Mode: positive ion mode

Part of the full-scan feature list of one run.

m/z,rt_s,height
665.065,236,1.5e2
1274.205,236,1.4e2
609.134,236,1.9e2
665.074,236,1.5e2
664.064,236,1.5e2
633.127,236,1.1e2
515.129,237,1.1e2
640.258,238,9.9e1
757.203,238,1.6e2
422.150,239,1.1e2
291.169,239,1.7e2
595.153,240,6.8e2
337.049,240,2.2e2
209.149,242,1.6e2
357.108,242,1.2e2
652.797,243,1.8e2
566.144,244,2.9e3
245.180,244,2.3e2
587.128,244,1.3e2
547.132,244,2.3e2
340.065,245,8.6e2
341.075,245,2.5e2
727.190,245,2.3e2
730.030,245,2.2e2
437.980,245,1.0e2
787.215,246,1.5e2
1068.086,246,1.2e2
434.009,246,9.3e1
610.251,247,1.1e2
449.085,247,3.3e3
450.100,247,1.2e3
448.089,247,1.8e2
431.089,247,1.3e2
774.180,249,1.2e2
566.145,250,3.9e3
547.132,250,4.6e2
1129.276,250,2.5e2
1693.424,250,1.9e2
1182.193,250,1.3e2
1130.293,250,1.5e2
587.127,250,1.3e2
1151.261,251,8.7e1
159.099,252,9.8e1
611.159,253,1.3e2
237.184,256,9.8e1
596.155,257,5.7e3
597.398,257,2.0e2
1242.213,257,1.9e2
1211.282,257,1.1e2
1783.444,257,1.1e2
433.103,258,6.5e2
648.065,258,2.1e2
649.071,258,1.7e2
617.135,258,1.5e2
595.869,258,1.0e2
434.104,258,1.3e2
552.304,258,1.2e2
536.211,258,1.0e2
480.212,261,8.0e2
179.065,263,1.5e2
779.168,263,1.3e2
810.101,263,1.0e2
758.182,263,6.4e3
565.143,263,3.9e2
1514.365,263,1.8e2
756.175,263,1.4e2
811.098,263,1.2e2
1543.361,264,1.1e2
1381.343,265,1.1e2
787.189,265,7.0e3
626.167,265,5.5e3
463.113,265,3.0e2
627.456,265,1.5e2
1411.355,265,1.4e2
482.228,266,5.9e2
647.146,266,1.3e2
819.186,266,8.8e1
678.074,266,1.6e2
480.213,268,7.2e2
579.162,269,1.4e2
611.152,269,1.0e2
771.198,270,1.7e2
536.220,270,9.2e1
596.154,271,1.3e2
653.123,271,1.4e2
683.133,272,1.0e3
279.166,273,1.4e2
433.103,273,9.1e2
593.154,274,9.9e1
787.192,276,3.4e2
347.163,278,2.1e2
339.065,279,4.5e2
669.154,279,1.2e2
358.137,279,9.0e1
503.180,280,9.8e2
593.140,280,2.9e2
311.121,280,2.8e2
341.132,280,2.3e2
323.123,280,2.1e2
538.219,280,1.6e2
543.169,280,1.2e2
520.186,280,1.1e2
757.182,280,1.3e3
787.191,281,2.9e2
609.173,281,9.7e1
147.040,281,1.6e2
331.148,282,1.8e2
463.113,283,8.5e2
449.098,284,6.3e2
339.067,285,2.1e2
479.112,286,2.2e2
321.054,286,2.2e2
577.140,287,1.4e2
207.062,289,1.2e2
147.041,291,9.5e1
802.212,291,3.3e3
742.191,292,3.8e3
493.123,292,9.5e2
331.073,292,8.8e2
1541.386,292,1.4e2
771.170,293,1.1e4
772.199,293,6.6e3
793.181,293,1.2e2
825.125,293,1.0e2
624.267,294,9.3e1
655.176,295,5.3e2
347.070,295,1.5e2
385.121,295,1.3e2
509.115,295,1.2e2
515.145,297,3.2e2
207.063,297,1.1e2
671.178,299,1.0e2
595.170,300,1.5e2
594.257,301,1.5e2
595.157,302,1.1e2
639.177,302,1.9e3
655.177,303,1.2e2
577.143,306,1.2e3
509.118,306,9.1e1
447.175,306,1.2e2
625.163,307,5.4e2
741.187,307,1.5e3
317.027,307,1.9e2
317.023,308,1.6e2
552.248,308,8.9e1
787.197,309,1.6e2
801.208,309,2.2e2
771.198,310,1.2e3
772.198,310,4.6e2
639.178,311,1.1e2
353.080,315,4.7e2
859.176,316,5.6e2
331.075,318,1.4e2
493.101,318,4.6e3
985.244,318,2.3e3
494.117,318,2.3e3
495.130,318,7.0e2
492.116,318,1.4e2
522.240,318,1.4e2
1038.153,318,1.1e2
496.126,319,1.3e2
829.170,319,1.1e2
955.235,319,1.1e2
463.114,320,6.3e2
214.177,320,2.8e2
520.223,324,1.1e2
659.189,328,1.5e2
744.211,330,1.2e2
831.215,331,8.5e2
493.125,331,7.0e2
745.191,331,1.9e2
759.198,332,1.4e2
689.194,332,9.3e2
719.204,332,9.0e2
515.142,332,2.9e2
754.243,332,1.4e2
659.188,338,2.4e2
599.292,339,1.5e2
771.235,340,1.0e2
801.209,340,6.5e2
803.230,341,1.3e2
567.162,342,1.4e2
689.195,343,1.1e3
773.248,344,1.1e2
771.194,345,1.4e2
771.205,345,1.4e2
213.145,347,1.4e2
411.029,347,2.7e2
579.125,349,1.8e2
557.156,350,3.0e2
699.182,362,2.7e2
659.188,365,1.0e2
690.196,368,1.0e2
399.195,379,1.9e2
430.121,379,1.5e2
179.140,380,1.1e2
761.214,384,1.7e3
557.154,384,7.8e2
801.205,384,4.4e2
796.250,384,4.3e2
547.282,384,1.2e2
873.159,384,1.2e2
549.298,397,1.1e2
158.959,409,1.4e2
158.958,416,1.3e2
599.292,420,1.2e2
331.073,424,4.7e2
527.144,426,1.9e2
275.194,429,6.6e2
351.206,429,6.3e2
293.206,429,4.3e2
364.127,429,2.1e2
713.368,429,1.2e2
710.355,429,3.5e2
352.214,429,1.6e2
679.430,429,9.6e1
527.146,437,1.2e2
158.958,438,1.4e2
165.124,451,9.4e1
295.219,454,3.9e2
277.211,454,2.4e2
307.083,454,9.5e1
266.057,454,9.4e1
353.222,455,6.2e2
714.385,455,3.5e2
717.390,455,1.2e2
366.146,455,1.1e2
385.161,455,9.3e1
149.129,455,8.5e1
195.133,455,2.4e2
366.138,456,9.0e1
295.224,459,1.9e2
600.306,459,9.2e1
598.303,460,2.9e2
599.312,460,1.9e2
482.222,461,6.8e2
179.134,461,6.7e2
237.142,461,1.4e2
601.305,461,1.1e2
161.126,461,5.4e2
197.148,461,2.6e2
180.142,461,1.5e2
162.134,461,1.1e2
269.078,462,1.7e2
485.232,462,1.4e2
271.079,462,1.3e2
238.062,463,1.7e2
279.085,463,1.6e2
158.958,469,1.5e2
607.295,475,2.1e2
549.293,475,5.9e2
567.307,475,2.7e2
301.246,475,1.5e2
639.224,475,1.3e2
638.227,476,2.0e2
301.248,483,1.1e2
158.958,488,1.4e2
387.171,542,7.0e2
409.155,543,2.6e2
418.215,543,2.2e2
105.068,544,8.9e1
404.199,544,8.9e1
432.229,544,1.7e2
158.959,568,1.3e2
158.958,577,1.2e2
381.252,616,9.5e1
353.266,617,1.4e2
158.960,621,1.1e2
158.957,622,9.2e1
520.275,623,8.9e1
381.258,624,9.0e1
520.268,629,8.5e1
700.351,630,1.1e2
694.387,630,1.2e2
700.345,630,1.2e2
730.274,630,1.1e2
699.343,632,2.8e2
353.264,632,2.2e2
353.266,635,1.1e2
518.313,636,7.2e2
476.268,636,2.2e2
519.319,641,2.1e2
158.959,646,8.8e1
699.340,647,1.1e2
353.265,648,1.0e2
476.275,652,1.1e2
277.212,662,1.2e2
479.282,667,1.0e2
479.290,670,1.1e2
579.271,670,1.2e2
333.236,677,2.6e2
537.290,678,1.2e2
527.229,679,1.3e2
487.238,681,1.5e2
478.283,683,7.8e2
522.302,684,2.4e2
479.285,684,2.3e2
521.332,686,6.7e2
520.325,687,2.1e3
542.309,687,1.3e2
522.304,688,2.6e2
335.253,691,1.9e2
537.292,691,3.1e2
353.263,692,2.4e2
522.291,693,2.0e2
479.290,694,1.1e2
487.236,700,9.8e1
353.264,707,1.4e2
335.266,720,1.7e2
401.280,721,2.4e2
445.307,721,1.3e2
313.229,721,1.2e2
357.256,722,2.2e2
454.287,725,1.6e2
496.330,727,5.4e2
415.291,727,8.8e1
497.335,729,1.4e2
313.232,729,1.0e2
445.304,730,1.3e2
401.279,732,2.3e2
454.287,732,1.4e2
335.268,733,1.2e2
454.285,737,1.4e2
497.336,739,1.4e2
522.345,745,2.1e2
429.311,768,1.0e2
337.268,785,1.7e2
312.261,804,9.4e1
447.243,806,1.2e2
539.179,816,8.8e1
465.253,817,1.6e2
539.180,820,9.4e1
505.244,822,2.5e2
311.251,822,4.2e2
312.252,824,1.0e2
279.226,851,1.1e2
465.252,856,2.3e2
539.185,859,8.6e1
447.242,864,2.2e2
313.267,864,1.3e2
313.268,877,1.8e2
256.260,878,1.1e2
637.292,881,1.5e2
659.272,881,8.6e1
505.244,882,2.3e2
313.267,884,1.5e2
282.277,891,9.6e1
282.272,892,9.9e1
184.983,901,9.4e1
143.957,909,1.2e2
507.258,910,2.3e2
184.982,911,1.2e2
112.012,912,3.8e2
100.505,912,1.9e2
111.518,912,1.2e2
139.985,912,1.7e2
140.992,913,9.2e1
111.013,914,7.4e2
141.979,915,8.5e1
143.957,917,1.1e2
141.977,918,9.2e1
559.119,920,1.3e2
536.504,920,9.5e1
510.493,921,8.7e1
550.518,921,1.1e2
141.980,922,9.0e1
522.488,923,8.6e1
141.975,927,8.7e1
524.507,928,8.9e1
606.584,928,8.7e1
580.562,930,8.6e1
538.522,931,9.7e1
606.576,933,9.2e1
590.556,935,9.1e1
562.524,936,1.1e2
548.509,936,8.8e1
538.529,936,9.8e1
562.518,937,1.1e2
536.507,937,1.0e2
406.319,938,3.2e2
566.545,938,1.1e2
538.520,939,1.1e2
524.501,939,9.2e1
338.335,941,2.3e2
594.578,941,8.9e1
406.322,941,3.9e2
574.523,942,8.6e1
554.556,942,9.7e1
526.522,943,8.5e1
407.322,943,1.1e2
576.537,945,1.0e2
604.569,945,9.0e1
550.523,945,1.1e2
536.512,946,9.3e1
566.553,948,1.4e2
554.552,948,1.3e2
594.578,948,9.9e1
538.517,948,9.8e1
540.535,949,9.0e1
606.580,949,1.0e2
